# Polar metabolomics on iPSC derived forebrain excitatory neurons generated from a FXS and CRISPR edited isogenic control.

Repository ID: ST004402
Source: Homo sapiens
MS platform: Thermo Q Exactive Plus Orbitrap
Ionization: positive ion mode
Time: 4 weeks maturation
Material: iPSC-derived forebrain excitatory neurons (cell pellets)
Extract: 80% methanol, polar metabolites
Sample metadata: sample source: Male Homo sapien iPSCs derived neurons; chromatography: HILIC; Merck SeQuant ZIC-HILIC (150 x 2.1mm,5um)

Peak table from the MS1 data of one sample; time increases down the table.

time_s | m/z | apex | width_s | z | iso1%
643 | 458.848 | 7.9e4 | 57 | - | -
643 | 376.848 | 3.9e4 | 31 | - | -
643 | 340.081 | 3.4e4 | 7 | - | -
643 | 500.817 | 2.2e4 | 19 | - | -
643 | 195.113 | 2.1e4 | 19 | - | -
643 | 196.133 | 1.8e4 | 19 | - | -
645 | 96.081 | 2.3e5 | 111 | - | -
645 | 480.830 | 4.2e4 | 25 | - | -
645 | 322.873 | 3.1e4 | 29 | - | -
645 | 358.233 | 2.6e4 | 104 | - | -
645 | 228.123 | 2.6e4 | 45 | - | -
645 | 203.107 | 1.6e4 | 9 | - | -
646 | 324.092 | 2.1e5 | 13 | 1 | 14
646 | 262.907 | 2.1e5 | 53 | - | -
646 | 402.840 | 3.6e4 | 48 | - | -
646 | 277.967 | 3.5e4 | 165 | - | -
646 | 188.176 | 2.6e4 | 34 | - | -
646 | 286.237 | 2.4e4 | 18 | - | -
646 | 120.093 | 2.0e4 | 16 | - | -
647 | 203.150 | 7.1e4 | 19 | - | -
647 | 89.108 | 3.1e4 | 28 | - | -
647 | 278.987 | 2.9e4 | 16 | - | -
647 | 238.144 | 2.8e4 | 45 | - | -
647 | 150.128 | 2.2e4 | 18 | - | -
649 | 221.186 | 7.1e4 | 47 | - | -
649 | 207.107 | 5.8e4 | 211 | - | -
649 | 205.086 | 3.6e4 | 96 | - | -
649 | 257.005 | 3.5e4 | 20 | - | -
649 | 300.969 | 2.9e4 | 13 | - | -
649 | 81.070 | 2.2e4 | 31 | - | -
649 | 252.159 | 2.0e4 | 12 | - | -
650 | 95.061 | 3.7e5 | 9 | - | -
650 | 149.082 | 3.7e4 | 123 | - | -
650 | 156.150 | 3.0e4 | 32 | - | -
650 | 184.133 | 2.4e4 | 15 | - | -
650 | 285.200 | 2.3e4 | 50 | - | -
650 | 179.118 | 2.3e4 | 15 | - | -
650 | 212.139 | 2.0e4 | 7 | - | -
652 | 70.066 | 2.6e5 | 58 | - | -
653 | 118.082 | 7.5e4 | 35 | - | -
653 | 236.995 | 3.5e4 | 223 | - | -
653 | 134.081 | 3.3e4 | 116 | - | -
653 | 303.921 | 3.2e4 | 31 | - | -
653 | 248.076 | 3.2e4 | 10 | - | -
653 | 261.121 | 2.7e4 | 12 | - | -
653 | 240.108 | 2.6e4 | 28 | - | -
653 | 195.138 | 2.3e4 | 9 | - | -
655 | 429.278 | 3.6e4 | 127 | - | -
655 | 444.031 | 3.5e4 | 39 | - | -
655 | 170.093 | 2.5e4 | 114 | - | -
656 | 635.141 | 1.1e5 | 13 | 1 | 32
656 | 167.118 | 5.8e4 | 72 | - | -
656 | 157.074 | 2.3e4 | 15 | - | -
656 | 168.077 | 2.3e4 | 15 | - | -
656 | 319.898 | 2.2e4 | 12 | - | -
656 | 150.103 | 2.0e4 | 18 | - | -
656 | 164.070 | 1.7e4 | 29 | - | -
658 | 263.087 | 3.5e4 | 16 | - | -
658 | 204.066 | 3.1e4 | 7 | - | -
658 | 104.111 | 3.0e4 | 7 | - | -
658 | 187.108 | 2.8e4 | 54 | - | -
658 | 657.122 | 2.6e4 | 6 | - | -
658 | 120.056 | 2.3e4 | 13 | - | -
658 | 98.985 | 1.9e4 | 34 | - | -
658 | 265.139 | 1.8e4 | 9 | - | -
659 | 307.083 | 9.8e4 | 13 | - | -
659 | 669.078 | 9.1e4 | 13 | 1 | 38
659 | 212.085 | 6.8e4 | 25 | - | -
659 | 118.093 | 4.0e4 | 9 | - | -
661 | 245.077 | 3.5e4 | 13 | - | -
661 | 159.100 | 3.0e4 | 19 | - | -
661 | 308.091 | 2.4e4 | 16 | - | -
661 | 88.073 | 2.3e4 | 35 | - | -
661 | 212.109 | 2.3e4 | 7 | - | -
661 | 285.181 | 2.2e4 | 16 | - | -
661 | 136.065 | 1.8e4 | 10 | - | -
662 | 249.072 | 9.9e4 | 12 | - | -
662 | 181.097 | 3.3e4 | 90 | - | -
662 | 188.129 | 2.9e4 | 69 | - | -
662 | 275.175 | 2.8e4 | 51 | - | -
662 | 85.051 | 2.4e4 | 61 | - | -
662 | 75.102 | 1.9e4 | 18 | - | -
664 | 357.924 | 4.2e4 | 12 | - | -
664 | 202.997 | 2.9e4 | 10 | - | -
664 | 271.054 | 2.8e4 | 7 | - | -
664 | 203.184 | 2.6e4 | 72 | - | -
664 | 223.154 | 2.3e4 | 23 | - | -
664 | 354.026 | 2.1e4 | 9 | - | -
664 | 283.958 | 1.8e4 | 9 | - | -
665 | 96.081 | 2.4e5 | 41 | - | -
665 | 164.920 | 1.3e5 | 16 | - | -
665 | 183.965 | 4.2e4 | 13 | - | -
665 | 316.951 | 3.8e4 | 15 | - | -
665 | 379.906 | 3.7e4 | 12 | - | -
665 | 135.076 | 3.0e4 | 122 | - | -
665 | 173.165 | 3.0e4 | 29 | - | -
665 | 170.081 | 2.4e4 | 57 | - | -
665 | 354.857 | 2.1e4 | 12 | - | -
666 | 142.939 | 2.0e5 | 15 | - | -
666 | 262.888 | 8.8e4 | 10 | - | -
